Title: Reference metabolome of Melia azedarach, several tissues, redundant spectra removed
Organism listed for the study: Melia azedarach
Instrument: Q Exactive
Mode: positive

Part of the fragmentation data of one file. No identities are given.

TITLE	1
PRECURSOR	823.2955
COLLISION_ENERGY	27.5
(91.0548 84.9)
(95.0498 69.6)
(105.0704 72.0)
(131.0857 76.4)
(159.0806 75.1)
(167.0855 62.6)
(177.0548 98.7)
(187.0754 74.3)
(197.0961 63.2)
(199.1119 100.0)
(225.0908 79.2)
(247.0954 63.0)
(463.1753 94.4)
(481.1851 67.0)

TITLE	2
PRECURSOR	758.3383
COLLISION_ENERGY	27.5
(55.0551 66.6)
(83.0499 68.4)
(117.0703 83.4)
(119.0859 71.8)
(157.1013 69.1)
(159.1169 68.2)
(171.1170 61.8)
(183.1170 100.0)
(200.1071 78.2)
(246.1129 76.8)
(292.1182 86.0)
(502.2232 90.0)
(534.2490 62.3)
(580.2539 59.9)

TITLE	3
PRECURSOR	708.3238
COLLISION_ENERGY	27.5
(81.0342 78.7)
(91.0549 59.4)
(93.0705 55.9)
(98.0607 85.9)
(105.0704 58.6)
(117.0702 60.4)
(145.1013 79.4)
(150.0915 72.1)
(163.1120 55.7)
(199.1118 58.2)
(206.0812 65.2)
(267.1596 92.4)
(283.1548 64.3)
(475.2698 100.0)

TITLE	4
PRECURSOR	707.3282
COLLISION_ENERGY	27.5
(67.0552 66.8)
(81.0341 58.5)
(81.0706 71.2)
(83.0500 63.9)
(91.0548 82.8)
(105.0704 78.3)
(119.0858 79.9)
(131.0855 63.8)
(145.1016 58.1)
(157.1017 80.2)
(171.1171 99.0)
(183.1167 100.0)
(185.1329 78.4)
(213.1275 61.9)

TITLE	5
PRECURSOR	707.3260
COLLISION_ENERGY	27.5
(69.0343 98.1)
(105.0704 88.3)
(107.0861 65.6)
(119.0859 100.0)
(131.0858 62.5)
(133.1014 74.8)
(145.1013 82.8)
(157.1014 94.5)
(171.1171 72.9)
(183.1168 63.0)
(185.1327 67.5)
(373.2379 64.6)
(423.2531 81.7)
(441.2640 83.7)

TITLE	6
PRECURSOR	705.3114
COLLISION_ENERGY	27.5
(69.0344 100.0)
(105.0703 61.5)
(119.0859 92.9)
(145.1013 60.0)
(157.1014 99.5)
(171.1169 63.7)
(183.1171 79.2)
(195.1170 62.2)
(197.1329 65.7)
(209.1326 77.9)
(307.2057 68.7)
(325.2162 64.1)
(421.2377 93.8)
(469.2594 95.7)

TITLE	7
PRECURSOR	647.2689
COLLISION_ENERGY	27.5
(83.0499 49.8)
(105.0705 55.0)
(119.0858 65.9)
(131.0493 80.9)
(157.1013 66.8)
(169.1015 48.5)
(183.1169 100.0)
(245.1330 48.2)
(347.1637 50.1)
(361.1801 79.0)
(379.1906 57.7)
(389.1733 59.3)
(407.1841 61.2)
(467.2081 47.9)

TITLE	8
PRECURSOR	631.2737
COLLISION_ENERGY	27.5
(103.0548 57.0)
(105.0704 89.6)
(117.0704 46.6)
(119.0860 89.6)
(131.0494 100.0)
(131.0858 48.8)
(157.1013 79.7)
(159.1172 68.4)
(161.0599 58.5)
(171.1171 76.5)
(183.1170 87.3)
(347.1644 44.8)
(361.1801 71.9)
(389.1740 63.2)

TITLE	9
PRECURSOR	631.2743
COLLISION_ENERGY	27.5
(91.0548 52.6)
(105.0703 59.0)
(119.0859 100.0)
(131.0493 50.6)
(143.0855 42.2)
(157.1014 80.0)
(169.1011 44.6)
(171.1170 72.0)
(183.1170 96.4)
(213.1277 41.6)
(221.1328 48.2)
(361.1797 75.8)
(389.1746 51.3)
(407.1846 52.9)

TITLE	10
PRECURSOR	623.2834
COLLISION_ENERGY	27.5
(55.0551 6.3)
(83.0498 6.6)
(91.0548 4.2)
(105.0339 4.9)
(105.0702 5.8)
(119.0857 4.6)
(145.1013 4.3)
(157.1011 4.6)
(171.1170 5.2)
(183.1170 5.4)
(213.1277 6.1)
(477.2249 6.7)
(537.2465 6.2)
(623.2821 100.0)

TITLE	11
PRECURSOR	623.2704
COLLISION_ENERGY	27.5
(69.0345 65.3)
(105.0704 70.3)
(119.0859 72.5)
(131.0856 70.0)
(143.0856 61.8)
(155.0859 58.8)
(169.1014 61.3)
(379.1906 56.6)
(397.2010 59.0)
(421.2008 79.2)
(439.2122 67.7)
(449.1959 75.2)
(467.2063 83.1)
(485.2180 100.0)

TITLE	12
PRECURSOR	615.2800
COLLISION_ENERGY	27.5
(69.0344 62.5)
(91.0548 53.7)
(105.0704 87.1)
(119.0860 72.0)
(157.1015 69.1)
(171.1172 100.0)
(183.1173 75.3)
(185.1326 76.7)
(199.1117 48.9)
(213.1275 91.9)
(391.1915 51.6)
(419.1856 52.4)
(433.2017 46.7)
(451.2126 69.3)

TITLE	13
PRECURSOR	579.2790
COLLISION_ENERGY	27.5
(81.0707 68.4)
(95.0860 65.7)
(105.0704 82.5)
(119.0859 98.5)
(131.0492 91.8)
(133.1015 63.3)
(145.1014 71.4)
(157.1013 100.0)
(159.1170 75.5)
(169.1012 62.7)
(171.1169 66.8)
(255.2114 72.1)
(325.2159 68.0)
(343.2259 80.3)

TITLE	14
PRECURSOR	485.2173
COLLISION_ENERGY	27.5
(69.0343 32.7)
(93.0704 27.9)
(105.0703 28.9)
(119.0859 32.8)
(131.0856 22.9)
(143.0857 23.1)
(145.1013 24.3)
(157.1014 30.0)
(159.1171 24.0)
(169.1014 22.6)
(371.1862 24.3)
(421.2020 28.5)
(467.2075 35.5)
(485.2167 100.0)

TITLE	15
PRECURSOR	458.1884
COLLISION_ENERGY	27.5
(100.0762 2.3)
(119.0356 2.0)
(136.0619 100.0)

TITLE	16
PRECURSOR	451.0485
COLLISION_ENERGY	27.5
(85.0292 2.0)
(116.0707 1.2)
(143.0018 1.6)
(161.0124 1.1)
(187.0456 1.4)
(245.0511 1.5)
(282.0315 1.0)
(388.2923 1.0)
(451.0495 100.0)

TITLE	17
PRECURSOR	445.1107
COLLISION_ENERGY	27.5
(85.0292 6.5)
(96.8871 3.1)
(196.1105 2.8)
(445.1104 100.0)

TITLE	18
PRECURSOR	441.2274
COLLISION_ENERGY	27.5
(81.0706 82.5)
(91.0548 68.5)
(105.0704 91.8)
(119.0859 100.0)
(131.0858 64.7)
(133.1013 73.2)
(145.1014 85.1)
(157.1014 92.4)
(169.1012 63.8)
(171.1171 96.8)
(183.1171 72.6)
(195.1172 65.9)
(381.2428 64.7)
(423.2102 89.5)

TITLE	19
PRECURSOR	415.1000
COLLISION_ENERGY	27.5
(51.9864 2.9)
(85.0295 4.8)
(97.0287 3.7)
(402.2958 3.1)
(415.0995 100.0)

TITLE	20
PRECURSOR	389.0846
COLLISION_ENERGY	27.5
(69.0343 4.1)
(72.0818 3.6)
(84.0816 4.8)
(85.0291 10.4)
(90.0975 3.9)
(97.0293 4.4)
(98.9762 8.8)
(112.0509 3.9)
(113.0708 4.9)
(215.1379 3.5)
(227.1388 5.9)
(238.0902 3.4)
(345.0953 7.3)
(389.0830 100.0)

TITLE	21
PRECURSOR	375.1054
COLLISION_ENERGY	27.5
(55.7071 1.0)
(71.5337 1.1)
(111.5885 1.1)
(237.3354 1.1)
(252.3592 1.3)
(288.4974 1.1)
(375.1055 100.0)

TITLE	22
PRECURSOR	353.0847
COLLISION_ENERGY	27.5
(121.0960 1.3)
(190.9862 2.6)
(232.9967 2.8)
(327.9271 1.4)
(353.0849 100.0)

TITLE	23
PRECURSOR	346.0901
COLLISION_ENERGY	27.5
(57.8718 10.4)
(67.4596 9.6)
(70.1295 35.1)
(103.7218 9.8)
(161.5914 11.5)
(248.8981 13.0)
(254.1648 9.6)
(346.0895 100.0)

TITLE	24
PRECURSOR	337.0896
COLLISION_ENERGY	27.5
(59.9837 1.1)
(106.0926 1.2)
(110.0460 1.1)
(136.8372 1.1)
(337.0898 100.0)

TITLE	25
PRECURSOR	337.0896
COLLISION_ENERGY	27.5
(59.9837 1.1)
(106.0926 1.2)
(110.0460 1.1)
(136.8372 1.1)
(337.0898 100.0)

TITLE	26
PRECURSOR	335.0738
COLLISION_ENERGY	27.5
(70.0530 8.1)
(70.0569 5.8)
(295.7551 3.1)
(335.0742 100.0)

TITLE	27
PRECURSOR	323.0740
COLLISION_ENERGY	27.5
(88.8703 2.9)
(103.0946 3.5)
(163.1448 3.4)
(323.0739 100.0)

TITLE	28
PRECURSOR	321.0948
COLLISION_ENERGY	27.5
(57.9445 3.6)
(85.0292 7.2)
(101.0095 3.9)
(116.0708 5.1)
(141.0657 4.1)
(184.2228 4.7)
(195.8602 4.1)
(207.9241 3.7)
(227.8973 4.4)
(321.0930 100.0)

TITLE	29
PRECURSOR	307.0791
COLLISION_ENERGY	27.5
(70.0612 11.3)
(89.9525 2.3)
(246.7507 2.3)
(307.0793 100.0)

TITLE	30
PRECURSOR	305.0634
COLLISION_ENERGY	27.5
(52.7725 6.4)
(69.9151 24.1)
(71.3608 6.4)
(95.2715 5.6)
(98.2081 8.3)
(118.9462 5.6)
(130.5124 5.5)
(131.5769 6.4)
(175.4164 6.0)
(305.0633 100.0)

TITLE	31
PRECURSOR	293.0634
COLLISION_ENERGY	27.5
(143.0191 3.7)
(173.0291 1.7)
(203.0398 1.8)
(293.0635 100.0)

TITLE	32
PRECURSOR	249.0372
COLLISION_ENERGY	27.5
(98.9759 10.6)
(116.0706 8.8)
(123.8912 5.3)
(138.0042 4.7)
(249.0370 100.0)

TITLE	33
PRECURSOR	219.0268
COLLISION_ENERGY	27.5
(50.8770 12.6)
(57.5780 13.7)
(69.2580 13.0)
(69.7594 25.6)
(69.7636 54.5)
(73.6634 12.2)
(82.6769 13.6)
(91.4423 13.5)
(98.2145 23.8)
(189.1574 14.9)
(219.0272 100.0)

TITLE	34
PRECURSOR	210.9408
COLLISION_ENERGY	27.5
(70.3697 100.0)
(75.1700 30.1)
(75.7423 32.7)
(98.2086 47.6)
(167.5467 32.4)
(179.0405 36.1)
(210.9410 84.1)

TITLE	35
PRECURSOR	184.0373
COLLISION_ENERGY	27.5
(80.8909 9.2)
(135.8317 8.2)
(159.1839 8.7)
(161.0299 9.0)
(184.0374 100.0)

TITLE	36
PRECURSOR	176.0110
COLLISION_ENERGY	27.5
(132.0212 100.0)
(176.0110 28.7)

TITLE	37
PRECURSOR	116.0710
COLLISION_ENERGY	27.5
(70.0660 100.0)
(116.0710 15.3)

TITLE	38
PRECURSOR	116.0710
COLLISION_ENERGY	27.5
(70.0660 100.0)
(116.0710 15.8)
